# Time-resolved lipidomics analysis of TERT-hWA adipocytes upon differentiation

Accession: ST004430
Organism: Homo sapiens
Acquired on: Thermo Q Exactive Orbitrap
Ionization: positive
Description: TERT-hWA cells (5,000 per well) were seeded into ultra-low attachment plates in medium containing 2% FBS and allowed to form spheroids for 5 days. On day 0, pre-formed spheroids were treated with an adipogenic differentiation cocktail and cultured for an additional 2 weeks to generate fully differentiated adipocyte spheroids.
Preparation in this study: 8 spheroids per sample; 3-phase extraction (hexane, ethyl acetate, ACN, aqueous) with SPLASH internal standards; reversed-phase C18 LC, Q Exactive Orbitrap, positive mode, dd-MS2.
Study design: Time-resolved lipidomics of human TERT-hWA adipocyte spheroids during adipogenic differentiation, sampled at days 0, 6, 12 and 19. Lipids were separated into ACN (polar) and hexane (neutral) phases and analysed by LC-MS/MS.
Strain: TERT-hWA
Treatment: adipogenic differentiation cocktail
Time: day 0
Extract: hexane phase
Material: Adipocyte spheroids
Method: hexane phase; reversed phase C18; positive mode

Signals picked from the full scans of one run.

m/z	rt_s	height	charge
567.4184	706	4.2e4	-
408.3110	706	3.5e4	-
432.9191	706	3.4e4	-
286.2745	709	3.8e4	-
888.7669	709	3.7e4	-
799.5281	711	1.4e5	1
794.5729	711	1.2e5	-
618.5680	711	8.3e4	-
671.4870	711	7.2e4	-
666.5313	711	5.8e4	-
390.2493	711	3.9e4	-
489.8769	711	3.6e4	-
568.5788	714	1.6e5	1
1096.0470	714	1.3e5	1
610.6255	714	1.3e5	1
562.5172	714	1.1e5	-
540.5367	714	8.9e4	-
949.7943	714	6.5e4	-
300.2172	714	6.1e4	-
563.8223	714	4.0e4	-
257.1365	714	3.9e4	-
281.1364	714	3.8e4	-
635.8803	714	3.5e4	-
313.1623	717	7.5e4	-
596.6103	717	7.5e4	-
513.4201	717	5.6e4	-
299.1471	717	5.5e4	-
327.1785	717	5.1e4	-
787.8424	717	3.9e4	-
376.0605	719	9.6e4	-
532.5310	719	7.7e4	-
497.4253	719	5.2e4	-
359.2543	719	5.1e4	-
606.7878	719	4.7e4	-
615.4765	722	1.7e5	-
712.2350	722	9.5e4	1
553.1985	722	4.7e4	-
574.5184	725	1.1e5	-
552.5361	725	7.6e4	-
505.3643	725	5.8e4	-
312.2529	725	4.0e4	-
265.1803	725	4.0e4	-
590.3977	727	7.4e4	-
574.4841	727	7.0e4	-
393.2880	727	4.1e4	-
342.3006	727	3.7e4	-
1117.7493	730	9.0e4	-
474.4890	730	6.4e4	-
259.1524	730	4.6e4	-
476.9058	730	4.0e4	-
253.2164	730	3.5e4	-
563.4658	733	7.2e4	-
415.1862	733	4.4e4	-
627.2164	733	3.4e4	-
715.4733	735	1.6e5	-
659.4106	735	6.3e4	-
369.1891	735	5.0e4	-
760.5309	735	4.5e4	-
332.0060	738	3.8e4	-
288.9225	738	3.8e4	-
320.2436	738	3.1e4	-
641.5129	741	1.5e5	1
534.4895	741	1.4e5	-
636.5574	741	1.3e5	1
562.5208	741	6.1e4	-
804.1380	741	4.3e4	-
601.4724	741	3.2e4	-
490.4020	743	7.8e4	-
489.3950	743	6.6e4	-
341.1576	743	5.6e4	-
318.2280	743	5.1e4	-
478.1789	743	4.7e4	-
381.1890	743	4.5e4	-
615.4965	746	1.1e5	-
549.4306	746	6.9e4	-
544.4751	746	5.8e4	-
589.4813	746	3.8e4	-
381.3414	746	3.4e4	-
574.5413	749	1.0e5	-
551.3900	749	6.1e4	-
352.2336	749	4.7e4	-
325.1627	751	5.2e4	-
605.5151	751	4.9e4	-
286.2017	751	4.3e4	-
277.1421	751	3.2e4	-
553.4606	754	1.7e5	1
545.4578	754	1.1e5	-
283.1525	754	5.1e4	-
323.1470	754	5.1e4	-
409.2724	754	4.3e4	-
328.3214	754	4.1e4	-
311.1846	754	3.9e4	-
316.1758	754	3.7e4	-
271.1897	754	3.5e4	-
366.2643	754	3.2e4	-
385.1842	757	5.0e4	-
368.8720	757	3.4e4	-
352.1032	759	5.3e4	-
797.5117	759	5.3e4	-
327.3820	759	4.2e4	-
283.1156	759	4.0e4	-
397.1839	759	3.5e4	-
269.0746	762	5.1e4	-
295.1156	762	4.4e4	-
325.1995	762	4.1e4	-
279.1804	762	3.4e4	-
297.1688	762	3.3e4	-
274.1651	765	7.1e4	-
385.2355	765	5.5e4	-
339.1419	765	5.0e4	-
399.2505	765	3.8e4	-
253.2163	765	3.4e4	-
672.5259	765	3.4e4	-
286.2745	765	3.3e4	-
346.3331	767	1.1e5	-
367.1734	767	4.2e4	-
332.9996	767	4.1e4	-
343.1732	767	3.9e4	-
954.7595	767	3.4e4	-
678.5282	770	1.8e5	-
299.2582	770	1.4e5	-
1000.8182	770	1.1e5	1
733.5382	770	9.8e4	-
588.5584	770	8.8e4	-
625.5081	770	8.6e4	-
654.5478	770	7.9e4	-
620.5624	770	7.5e4	-
364.2336	770	5.5e4	-
283.1905	770	4.1e4	-
597.4865	773	1.4e5	-
406.2807	773	1.3e5	-
588.5322	773	1.3e5	-
566.5519	773	1.0e5	-
740.6409	773	8.3e4	-
285.1313	773	6.3e4	-
316.2123	773	5.3e4	-
309.1677	773	3.6e4	-
268.1547	775	5.2e4	-
297.1314	775	4.1e4	-
265.1800	775	4.1e4	-
317.1361	778	4.1e4	-
328.3212	778	3.9e4	-
674.7754	778	3.5e4	-
702.5366	781	4.9e4	-
618.5447	786	1.7e5	-
1083.9313	786	1.5e5	-
938.7812	786	1.3e5	-
1099.9023	786	1.0e5	1
723.5139	786	8.5e4	-
488.5041	786	7.5e4	-
787.8420	786	7.1e4	-
495.8346	786	7.1e4	-
427.8473	786	6.9e4	-
546.3439	786	6.9e4	-
322.2229	786	6.2e4	-
820.7792	786	6.1e4	-
355.2815	786	6.1e4	-
448.3499	786	5.9e4	-
316.1755	786	5.8e4	-
417.3777	786	5.8e4	-
251.1269	786	5.7e4	-
378.3583	786	5.2e4	-
604.5654	789	1.9e5	-
480.8415	789	1.7e5	-
1084.9328	789	1.7e5	-
623.5030	789	1.5e5	1
682.8072	789	1.5e5	-
750.5589	789	1.3e5	1
709.8262	789	9.2e4	-
479.3946	789	8.4e4	-
514.8765	789	7.4e4	-
468.8157	789	7.3e4	-
456.2305	789	7.1e4	-
538.8006	789	6.8e4	-
479.4093	789	6.8e4	-
776.8066	789	6.3e4	-
304.2124	789	4.8e4	-
360.3114	789	4.5e4	-
310.2229	789	4.4e4	-
647.4105	791	1.9e5	-
548.5739	791	1.8e5	-
781.5168	791	1.2e5	-
329.2303	791	7.4e4	-
540.4799	791	7.3e4	-
460.3057	791	7.2e4	-
462.1472	791	6.5e4	-
604.7904	791	6.3e4	-
635.8804	791	5.2e4	-
300.1810	791	4.6e4	-
393.2889	794	1.1e5	-
378.9009	794	1.0e5	-
530.5155	794	7.8e4	-
572.8485	794	6.9e4	-
448.2916	794	6.2e4	-
429.3199	794	5.4e4	-
284.1862	794	5.3e4	-
420.2600	794	4.1e4	-
943.7370	797	1.4e5	1
583.5974	797	9.3e4	-
886.7692	797	7.2e4	-
